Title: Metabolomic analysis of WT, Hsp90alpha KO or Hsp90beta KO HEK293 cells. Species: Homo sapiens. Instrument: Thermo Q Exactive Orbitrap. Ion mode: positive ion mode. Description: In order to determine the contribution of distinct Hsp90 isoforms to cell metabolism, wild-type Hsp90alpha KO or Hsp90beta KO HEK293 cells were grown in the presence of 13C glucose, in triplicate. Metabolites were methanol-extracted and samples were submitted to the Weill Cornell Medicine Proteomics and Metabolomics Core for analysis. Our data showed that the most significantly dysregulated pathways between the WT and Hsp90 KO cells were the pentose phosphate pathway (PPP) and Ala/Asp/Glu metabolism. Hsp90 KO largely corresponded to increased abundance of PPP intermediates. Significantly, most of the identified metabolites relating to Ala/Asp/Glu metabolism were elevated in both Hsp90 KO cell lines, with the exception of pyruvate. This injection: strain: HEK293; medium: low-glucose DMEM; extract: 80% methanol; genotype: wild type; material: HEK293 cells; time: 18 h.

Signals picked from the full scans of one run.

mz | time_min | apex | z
81.045 | 0.14 | 1.4e6 | -
102.128 | 0.19 | 3.4e6 | -
81.045 | 0.34 | 1.4e6 | -
81.045 | 0.47 | 1.6e6 | -
83.060 | 0.49 | 1.8e6 | -
102.128 | 0.56 | 3.6e6 | -
81.045 | 0.63 | 1.5e6 | -
81.045 | 1.02 | 1.5e6 | -
83.060 | 1.13 | 1.7e6 | -
102.128 | 1.58 | 3.6e6 | -
81.045 | 1.79 | 1.7e6 | -
125.071 | 1.79 | 6.5e5 | -
600.394 | 1.79 | 5.3e5 | 1
484.311 | 1.81 | 1.6e6 | 1
542.353 | 1.81 | 1.2e6 | 1
498.326 | 1.81 | 1.1e6 | 1
528.337 | 1.81 | 8.7e5 | 1
586.379 | 1.81 | 6.6e5 | 1
556.368 | 1.81 | 5.1e5 | 1
114.091 | 1.84 | 6.2e5 | -
83.060 | 1.86 | 4.2e6 | -
384.295 | 1.86 | 3.3e6 | 1
440.285 | 1.86 | 1.6e6 | 1
396.258 | 1.86 | 4.4e5 | 1
354.284 | 1.88 | 6.3e7 | 1
415.211 | 1.88 | 1.4e6 | 1
426.269 | 1.88 | 1.2e6 | 1
382.243 | 1.88 | 1.0e6 | 1
432.237 | 1.88 | 9.1e5 | 1
470.295 | 1.88 | 5.9e5 | 1
437.193 | 1.88 | 4.4e5 | 1
338.217 | 1.88 | 4.1e5 | -
298.222 | 2.00 | 4.9e5 | 1
83.060 | 2.08 | 3.2e6 | -
102.128 | 2.15 | 3.3e6 | -
83.060 | 2.34 | 2.0e6 | -
114.091 | 2.65 | 6.4e6 | 1
102.128 | 2.72 | 3.5e6 | -
81.045 | 2.72 | 1.5e6 | -
267.145 | 2.87 | 2.3e6 | 1
124.087 | 2.91 | 1.2e6 | -
102.128 | 3.00 | 3.6e6 | -
125.071 | 3.00 | 7.4e5 | -
102.128 | 3.13 | 3.8e6 | 1
303.113 | 3.15 | 4.1e5 | 1
298.096 | 3.22 | 2.1e6 | 1
83.060 | 3.22 | 2.0e6 | -
108.081 | 3.26 | 8.7e5 | -
102.128 | 3.28 | 3.8e6 | 1
123.055 | 3.35 | 1.6e6 | 1
81.045 | 3.44 | 1.6e6 | -
102.128 | 3.48 | 3.6e6 | -
167.093 | 3.50 | 8.7e5 | 1
102.128 | 3.65 | 3.5e6 | -
134.060 | 3.78 | 4.2e5 | -
83.060 | 3.87 | 2.5e6 | -
134.060 | 3.89 | 6.2e5 | 1
170.081 | 3.91 | 1.8e7 | 1
152.070 | 3.91 | 2.2e6 | 1
83.060 | 3.96 | 2.3e6 | -
102.128 | 4.00 | 3.5e6 | -
246.170 | 4.21 | 6.9e6 | 1
168.065 | 4.28 | 6.3e5 | 1
102.128 | 4.45 | 3.6e6 | -
81.045 | 4.50 | 1.6e6 | -
83.060 | 4.60 | 2.4e6 | -
81.045 | 4.69 | 1.6e6 | -
83.060 | 4.78 | 2.7e6 | -
81.045 | 4.80 | 1.6e6 | -
114.091 | 4.82 | 7.9e5 | -
83.060 | 4.86 | 3.0e6 | -
124.087 | 4.86 | 9.0e5 | -
232.154 | 4.88 | 1.9e7 | 1
236.167 | 4.90 | 4.4e5 | 1
102.128 | 5.03 | 3.7e6 | -
114.091 | 5.03 | 7.9e5 | -
81.045 | 5.05 | 1.4e6 | -
128.953 | 5.16 | 4.0e5 | -
81.045 | 5.18 | 1.4e6 | -
102.128 | 5.25 | 3.8e6 | -
115.069 | 5.36 | 4.8e5 | -
81.045 | 5.40 | 1.4e6 | -
102.128 | 5.42 | 4.1e6 | -
114.066 | 5.47 | 1.6e7 | 1
136.048 | 5.47 | 2.0e6 | 1
227.125 | 5.47 | 1.3e6 | 1
115.070 | 5.53 | 5.9e5 | -
83.060 | 5.55 | 2.6e6 | -
81.045 | 5.55 | 1.5e6 | -
181.028 | 5.59 | 1.4e6 | -
83.060 | 5.70 | 3.4e6 | -
124.087 | 5.70 | 7.7e5 | -
74.096 | 5.70 | 5.5e5 | -
128.953 | 5.72 | 5.6e5 | -
218.138 | 5.74 | 9.2e7 | 1
240.120 | 5.74 | 9.9e5 | 1
158.117 | 5.78 | 1.9e6 | 1
218.127 | 5.78 | 5.8e5 | -
83.060 | 5.84 | 3.2e6 | -
102.128 | 5.93 | 4.4e6 | -
